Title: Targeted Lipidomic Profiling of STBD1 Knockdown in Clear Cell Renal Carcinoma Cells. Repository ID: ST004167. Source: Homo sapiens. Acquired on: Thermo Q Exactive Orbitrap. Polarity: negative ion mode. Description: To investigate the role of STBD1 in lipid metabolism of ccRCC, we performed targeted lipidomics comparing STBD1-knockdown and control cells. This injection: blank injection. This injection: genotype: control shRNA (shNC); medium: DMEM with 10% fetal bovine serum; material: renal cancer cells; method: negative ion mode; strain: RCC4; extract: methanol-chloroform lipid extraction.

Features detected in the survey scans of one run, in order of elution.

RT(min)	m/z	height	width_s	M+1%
1.16	353.9271	1.7e4	21	-
1.16	619.2889	1.6e4	8	-
1.16	563.9470	1.5e4	6	-
1.16	217.9008	1.5e4	59	-
1.16	221.8003	1.3e4	10	-
1.16	279.8723	1.3e4	8	-
1.16	284.7894	1.1e4	16	-
1.16	544.9035	1.1e4	38	-
1.16	517.8003	1.1e4	15	-
1.18	300.7845	1.1e5	19	30
1.18	443.8236	1.1e5	18	29
1.18	321.8144	7.2e4	23	13
1.18	415.8818	6.7e4	18	-
1.18	225.7983	6.3e4	24	-
1.18	555.2732	6.0e4	11	-
1.18	234.8197	5.8e4	24	-
1.18	219.8326	4.8e4	27	-
1.18	227.7954	4.6e4	18	-
1.18	358.8264	3.8e4	18	35
1.18	437.9437	3.6e4	6	-
1.18	343.8982	3.0e4	24	-
1.18	316.6992	2.6e4	38	-
1.18	467.9045	2.3e4	19	-
1.18	394.2965	2.1e4	8	-
1.18	206.9500	2.0e4	37	-
1.18	236.8170	2.0e4	10	-
1.18	310.8421	1.8e4	21	-
1.18	342.8313	1.5e4	18	-
1.18	327.7212	1.4e4	10	-
1.18	200.8457	1.2e4	11	-
1.18	397.2269	1.2e4	6	-
1.18	265.7699	1.1e4	18	-
1.18	241.1082	1.1e4	21	-
1.21	319.8175	6.8e4	24	-
1.21	329.8463	4.4e4	27	19
1.21	263.7724	3.4e4	21	-
1.21	277.8750	3.2e4	26	-
1.21	261.7753	3.0e4	21	-
1.21	345.8953	2.8e4	18	-
1.21	229.8615	2.0e4	30	-
1.21	295.8671	1.7e4	18	-
1.21	241.7933	1.3e4	26	-
1.24	257.0488	8.6e4	6	-
1.24	498.2630	6.7e4	10	21
1.24	277.1447	3.3e4	8	-
1.24	286.0518	3.2e4	6	-
1.24	256.1918	2.3e4	10	-
1.24	442.8816	2.1e4	40	-
1.24	243.1239	1.4e4	11	-
1.24	285.8563	1.3e4	26	-
1.24	200.8296	1.2e4	26	-
1.24	221.8885	1.2e4	38	-
1.27	325.1847	1.1e5	11	18
1.27	653.3021	8.6e4	15	41
1.27	526.2580	5.6e4	10	35
1.27	287.9038	3.9e4	32	33
1.27	374.8940	2.5e4	37	-
1.27	288.9339	1.5e4	40	-
1.27	578.8562	1.3e4	31	-
1.27	256.7770	1.3e4	42	-
1.27	243.7905	1.2e4	15	-
1.27	284.7819	1.2e4	14	-
1.27	557.2881	1.1e4	8	-
1.29	293.8699	3.6e4	26	-
1.29	331.8432	2.9e4	35	-
1.29	233.1546	2.5e4	32	-
1.29	202.9821	1.8e4	34	-
1.29	221.8299	1.5e4	21	-
1.29	420.8970	1.2e4	21	-
1.32	400.9390	4.0e4	29	40
1.32	512.2992	2.2e4	10	-
1.32	343.2282	1.6e4	11	-
1.34	612.3314	2.0e4	11	53
1.34	218.8248	1.5e4	24	-
1.37	524.2787	7.7e4	10	39
1.37	538.3156	3.4e4	13	33
1.37	248.9838	2.6e4	43	-
1.37	337.2058	1.7e4	10	-
1.37	513.9599	1.6e4	8	-
1.37	450.2631	1.4e4	8	-
1.37	532.0201	1.1e4	7	-
1.40	552.2739	5.9e4	10	30
1.40	597.3055	5.2e4	14	40
1.40	588.3317	2.9e4	11	36
1.40	521.9915	2.8e4	10	-
1.40	523.9886	1.5e4	8	-
1.40	571.2892	1.5e4	13	-
1.40	319.2281	1.5e4	10	-
1.43	339.2003	8.9e4	13	18
1.45	483.2736	2.9e4	13	28
1.45	564.3314	2.7e4	13	42
1.45	522.2844	2.5e4	13	31
1.45	614.3470	2.3e4	13	-
1.48	528.2739	9.1e4	11	34
1.48	526.2945	5.1e4	8	32
1.48	388.2533	1.7e4	10	-
1.51	476.2787	1.5e4	11	-
1.53	509.2890	8.9e4	13	27
1.53	526.3157	4.7e4	10	29
1.53	207.8365	4.2e4	84	-
1.53	409.2368	2.5e4	13	22
1.53	250.1449	1.4e4	11	-
1.53	736.1385	1.1e4	10	-
1.56	205.8394	4.4e4	80	-
1.56	554.2897	3.6e4	10	30
1.56	209.8336	1.6e4	67	-
1.56	504.2741	1.1e4	10	-
1.59	284.2235	1.4e4	6	-
1.61	249.1495	1.7e4	14	-
1.61	590.3474	1.6e4	16	34
1.61	552.3316	1.1e4	13	-
1.64	502.2950	2.0e4	14	-
1.64	559.3750	1.5e4	9	-
1.64	489.2786	1.3e4	11	-
1.66	492.8961	1.5e4	40	-
1.69	473.2832	8.8e4	13	25
1.69	530.2889	1.3e4	9	-
1.72	426.0314	4.1e4	10	-
1.72	384.0891	1.7e4	7	-
1.72	650.4051	1.1e4	11	-
1.74	436.0600	3.9e4	10	-
1.74	428.0282	2.6e4	8	-
1.74	446.0890	1.4e4	8	-
1.74	526.8492	1.1e4	9	-
1.80	608.3184	3.4e4	8	-
1.80	355.1584	2.4e4	26	-
1.80	787.3032	2.3e4	11	-
1.80	229.1080	1.7e4	21	-
1.80	373.2751	1.3e4	8	-
1.83	215.8683	4.1e4	108	-
1.83	913.3269	3.5e4	11	-
1.83	239.9492	3.0e4	21	-
1.83	743.3030	3.0e4	11	-
1.83	249.2611	2.6e4	11	-
1.83	835.3113	2.2e4	10	-
1.83	506.3251	1.5e4	13	-
1.83	322.8871	1.4e4	26	-
1.83	536.0212	1.4e4	6	-
1.83	255.1240	1.2e4	26	-
1.85	687.3684	1.1e5	10	44
1.85	631.3491	7.9e4	11	26
1.85	452.2785	6.4e4	11	29
1.85	206.9723	5.9e4	13	-
1.85	845.3405	5.7e4	11	39
1.85	1101.7824	5.5e4	8	51
1.85	839.3229	4.7e4	8	43
1.85	699.3370	4.2e4	13	-
1.85	512.3631	4.0e4	10	-
1.85	854.2879	3.8e4	10	63
1.85	260.9225	3.2e4	6	-
1.85	328.0985	3.2e4	6	-
1.85	693.3480	3.1e4	10	-
1.85	248.6875	3.0e4	11	-
1.85	571.3779	2.4e4	10	-
1.85	229.9205	2.3e4	73	-
1.85	260.6118	2.3e4	6	-
1.85	257.8194	2.3e4	70	-
1.85	634.3342	2.2e4	10	-
1.85	207.9308	2.1e4	15	-
1.85	761.3369	1.9e4	15	-
1.85	713.3091	1.9e4	10	-
1.85	857.2922	1.8e4	8	-
1.85	907.3111	1.7e4	11	-
1.85	227.0924	1.6e4	24	-
1.85	502.1382	1.5e4	18	-
1.85	975.2952	1.5e4	11	-
1.85	339.2331	1.5e4	18	-
1.85	879.2788	1.5e4	14	-
1.85	241.9461	1.4e4	18	-
1.85	981.3146	1.4e4	13	-
1.85	701.3353	1.4e4	8	-
1.88	563.3620	1.1e5	11	31
1.88	777.3530	1.0e5	11	30
1.88	573.4373	6.5e4	10	-
1.88	718.3124	5.5e4	10	51
1.88	1169.7695	5.1e4	8	50
1.88	645.3210	4.7e4	10	-
1.88	823.3435	4.7e4	10	58
1.88	771.3357	4.6e4	13	61
1.88	786.3004	4.0e4	11	-
1.88	680.4147	3.8e4	13	35
1.88	767.3236	3.5e4	11	-
1.88	590.3810	3.5e4	11	-
1.88	657.3524	3.2e4	11	-
1.88	217.8654	3.0e4	60	-
1.88	625.3606	3.0e4	11	-
1.88	573.3298	2.8e4	6	-
1.88	891.3305	2.4e4	10	64
1.88	594.3414	2.4e4	10	-
1.88	789.3090	2.3e4	8	-
1.88	295.2282	2.3e4	21	-
1.88	723.3188	2.2e4	10	-
1.88	299.2230	2.1e4	14	-
1.88	215.0923	2.0e4	21	-
1.88	811.2929	2.0e4	10	-
1.88	257.2124	1.9e4	38	-
1.88	221.1544	1.9e4	14	-
1.88	285.9087	1.6e4	16	-
1.88	741.3041	1.6e4	10	-
1.88	383.1899	1.6e4	14	-
